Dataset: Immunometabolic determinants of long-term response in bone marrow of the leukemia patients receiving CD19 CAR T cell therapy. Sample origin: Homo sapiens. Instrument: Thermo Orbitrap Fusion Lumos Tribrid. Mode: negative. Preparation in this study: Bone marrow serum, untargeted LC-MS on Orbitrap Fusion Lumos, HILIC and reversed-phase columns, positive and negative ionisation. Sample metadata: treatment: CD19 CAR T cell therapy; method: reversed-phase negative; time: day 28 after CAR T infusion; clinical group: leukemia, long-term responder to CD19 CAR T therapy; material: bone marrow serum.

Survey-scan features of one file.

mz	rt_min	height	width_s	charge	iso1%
348.828	13.10	3.4e5	11	-	-
452.845	13.10	3.1e5	4	-	-
602.772	13.10	2.0e5	5	-	-
940.113	13.11	3.6e5	8	-	-
952.497	13.11	2.8e5	16	-	-
229.916	13.11	2.7e5	10	-	-
852.573	13.11	2.2e5	16	-	-
979.520	13.11	2.1e5	14	-	-
791.186	13.12	1.3e6	8	-	-
352.866	13.12	4.9e5	13	-	-
337.862	13.12	4.2e5	8	-	-
183.898	13.12	3.0e5	16	-	-
384.806	13.12	2.7e5	7	-	-
139.908	13.12	2.7e5	14	-	-
364.843	13.12	2.6e5	10	-	-
857.609	13.12	2.5e5	12	-	-
732.163	13.12	2.4e5	5	-	-
383.807	13.12	2.1e5	8	-	-
922.142	13.12	1.9e5	6	-	-
188.998	13.12	1.9e5	20	-	-
792.184	13.13	1.2e6	8	1	58
773.214	13.13	5.7e5	9	1	48
382.809	13.13	4.7e5	8	-	-
381.811	13.13	2.6e5	7	-	-
629.026	13.13	1.9e5	9	-	-
642.257	13.14	5.8e5	10	-	-
772.215	13.14	4.6e5	8	-	-
390.873	13.14	4.0e5	9	-	-
351.867	13.14	3.4e5	13	-	-
859.172	13.14	2.7e5	10	-	-
152.997	13.14	2.6e5	15	-	-
824.545	13.16	1.0e6	15	1	58
790.187	13.16	5.7e5	9	-	-
583.234	13.16	5.0e5	10	1	42
860.172	13.16	3.4e5	10	1	55
1138.588	13.16	2.9e5	7	1	62
351.008	13.16	2.5e5	23	-	-
582.235	13.16	2.5e5	10	-	-
343.995	13.16	2.1e5	14	-	-
209.004	13.16	2.1e5	25	-	-
307.002	13.16	2.0e5	21	-	-
497.025	13.16	1.9e5	15	-	-
423.008	13.17	2.1e5	13	-	-
255.233	13.18	1.2e6	11	1	21
670.290	13.18	1.1e6	11	1	32
644.256	13.18	6.2e5	10	1	27
878.592	13.18	2.7e5	17	-	-
692.259	13.18	2.5e5	10	-	-
770.571	13.18	2.5e5	13	-	-
880.606	13.18	2.1e5	16	-	-
381.018	13.18	2.1e5	14	-	-
841.201	13.18	2.0e5	8	-	-
513.018	13.18	2.0e5	16	-	-
758.245	13.18	1.9e5	6	-	-
711.243	13.19	8.4e5	10	-	-
850.560	13.19	5.7e5	15	-	-
173.046	13.19	5.0e5	17	-	-
1103.650	13.19	2.6e5	7	-	-
584.357	13.19	2.4e5	8	-	-
276.992	13.19	2.0e5	21	-	-
362.875	13.20	6.5e5	20	1	40
710.244	13.20	5.2e5	11	-	-
232.932	13.20	3.9e5	15	-	-
178.298	13.21	6.7e5	4	-	-
742.540	13.21	5.6e5	13	-	-
324.871	13.21	3.2e5	12	-	-
238.077	13.21	2.4e5	26	-	-
135.083	13.21	2.1e5	10	-	-
1063.694	13.21	2.1e5	9	-	-
802.194	13.21	2.0e5	7	-	-
405.017	13.21	2.0e5	20	-	-
543.339	13.21	9.9e5	10	1	18
612.262	13.21	9.9e5	8	1	36
826.560	13.21	9.4e5	15	1	54
681.259	13.21	8.4e5	8	1	33
508.341	13.21	7.6e5	13	1	30
727.265	13.21	7.0e5	8	1	49
719.535	13.21	5.0e5	12	1	36
712.243	13.21	4.6e5	10	1	28
203.937	13.21	3.8e5	17	-	-
676.306	13.21	3.7e5	8	-	-
838.597	13.21	3.6e5	12	1	51
215.092	13.21	3.6e5	14	-	-
812.581	13.21	3.3e5	11	1	49
564.331	13.21	3.1e5	16	1	33
851.564	13.21	3.0e5	14	-	-
464.315	13.21	3.0e5	8	-	-
685.529	13.21	2.6e5	11	-	-
768.554	13.21	2.5e5	14	-	-
541.285	13.21	2.5e5	8	-	-
816.577	13.21	2.5e5	10	-	-
242.944	13.21	2.4e5	17	-	-
654.312	13.21	2.3e5	12	-	-
738.276	13.21	2.3e5	11	-	-
598.290	13.21	2.3e5	5	-	-
355.020	13.21	2.2e5	14	-	-
273.017	13.21	2.2e5	20	-	-
447.010	13.21	2.1e5	20	-	-
779.230	13.21	2.1e5	7	-	-
157.931	13.21	2.1e5	18	-	-
1104.654	13.21	2.1e5	7	-	-
870.548	13.21	2.0e5	9	-	-
1297.892	13.21	2.0e5	10	1	88
557.321	13.21	2.0e5	8	-	-
319.002	13.21	2.0e5	23	-	-
481.012	13.21	1.9e5	17	-	-
806.583	13.22	4.9e5	14	-	-
481.258	13.22	4.5e5	10	1	26
245.103	13.22	2.7e5	18	-	-
323.873	13.22	2.6e5	15	-	-
229.937	13.22	2.2e5	14	-	-
744.554	13.23	3.1e5	13	-	-
743.543	13.23	2.7e5	14	-	-
749.247	13.23	2.2e5	8	1	69
145.942	13.24	3.1e5	28	-	-
143.071	13.24	2.2e5	16	-	-
187.942	13.25	1.1e6	18	-	-
173.926	13.25	5.9e5	14	-	-
189.932	13.25	4.3e5	28	-	-
299.919	13.25	3.5e5	14	-	-
377.200	13.25	2.8e5	14	-	-
630.301	13.25	2.1e5	7	-	-
610.324	13.25	2.0e5	11	-	-
129.936	13.26	8.4e5	14	-	-
224.062	13.26	3.6e5	34	-	-
254.939	13.26	2.7e5	6	-	-
178.957	13.27	5.3e5	8	-	-
280.938	13.27	4.0e5	8	-	-
248.080	13.27	2.5e5	25	-	-
206.952	13.27	2.1e5	8	-	-
582.296	13.29	2.3e5	14	-	-
204.957	13.30	1.1e6	12	-	-
184.950	13.30	4.6e5	13	-	-
232.952	13.30	2.6e5	11	-	-
256.955	13.31	9.1e5	19	-	-
231.087	13.31	2.8e5	20	-	-
158.951	13.31	2.8e5	11	-	-
580.235	13.31	2.2e5	14	-	-
708.244	13.31	2.1e5	9	1	32
640.256	13.32	5.5e5	14	1	34
1061.679	13.32	2.6e5	9	1	56
686.260	13.33	6.1e5	14	1	31
714.279	13.33	2.0e5	8	1	60
685.255	13.34	6.9e5	15	-	-
657.332	13.34	2.1e5	11	-	-
379.190	13.34	2.0e5	18	-	-
556.331	13.35	7.6e5	6	1	30
619.290	13.35	5.5e5	16	1	41
136.984	13.35	2.5e5	21	-	-
634.334	13.36	3.7e5	11	1	34
339.857	13.37	6.7e5	15	-	-
711.270	13.37	3.3e5	13	-	-
712.276	13.38	3.5e5	12	1	32
310.855	13.38	2.9e5	22	-	-
335.891	13.38	2.6e5	17	-	-
231.871	13.38	2.6e5	21	-	-
289.886	13.38	1.9e5	19	-	-
666.272	13.40	3.0e5	11	1	32
178.298	13.40	2.1e5	6	-	-
240.911	13.41	2.5e5	16	-	-
456.786	13.42	1.9e5	13	-	-
152.979	13.43	3.6e5	23	-	-
335.862	13.43	3.0e5	12	-	-
329.828	13.43	2.8e5	13	-	-
180.900	13.44	1.2e6	16	-	-
136.910	13.44	8.3e5	17	-	-
126.881	13.44	7.7e5	14	-	-
128.975	13.44	6.7e5	20	-	-
162.839	13.44	4.9e5	16	-	-
128.878	13.44	4.8e5	15	-	-
144.943	13.44	3.3e5	18	-	-
328.829	13.44	2.3e5	15	-	-
437.814	13.44	2.0e5	14	-	-
170.871	13.45	7.9e5	15	-	-
320.887	13.45	7.2e5	18	-	-
136.863	13.45	6.8e5	16	-	-
172.868	13.45	5.4e5	14	-	-
160.842	13.45	4.9e5	17	-	-
309.857	13.45	3.3e5	20	-	-
349.867	13.45	3.2e5	18	-	-
138.907	13.45	2.6e5	17	-	-
123.946	13.46	5.7e5	20	-	-
285.908	13.46	5.6e5	21	-	-
340.836	13.46	3.6e5	14	1	22
523.775	13.46	2.0e5	14	-	-
326.830	13.47	6.3e5	11	-	-
105.936	13.47	2.6e5	19	-	-
484.790	13.47	2.4e5	13	-	-
183.913	13.47	1.9e5	22	-	-
498.784	13.48	7.4e5	13	1	17
187.929	13.48	2.8e5	14	-	-
385.833	13.48	2.8e5	15	-	-
257.914	13.48	2.5e5	20	-	-
237.930	13.48	2.3e5	19	-	-
472.834	13.48	2.3e5	14	-	-
209.927	13.49	6.9e5	23	-	-
453.787	13.49	5.8e5	13	1	18
521.774	13.49	5.5e5	13	1	18
188.933	13.49	4.0e5	18	-	-
258.916	13.49	3.8e5	19	-	-
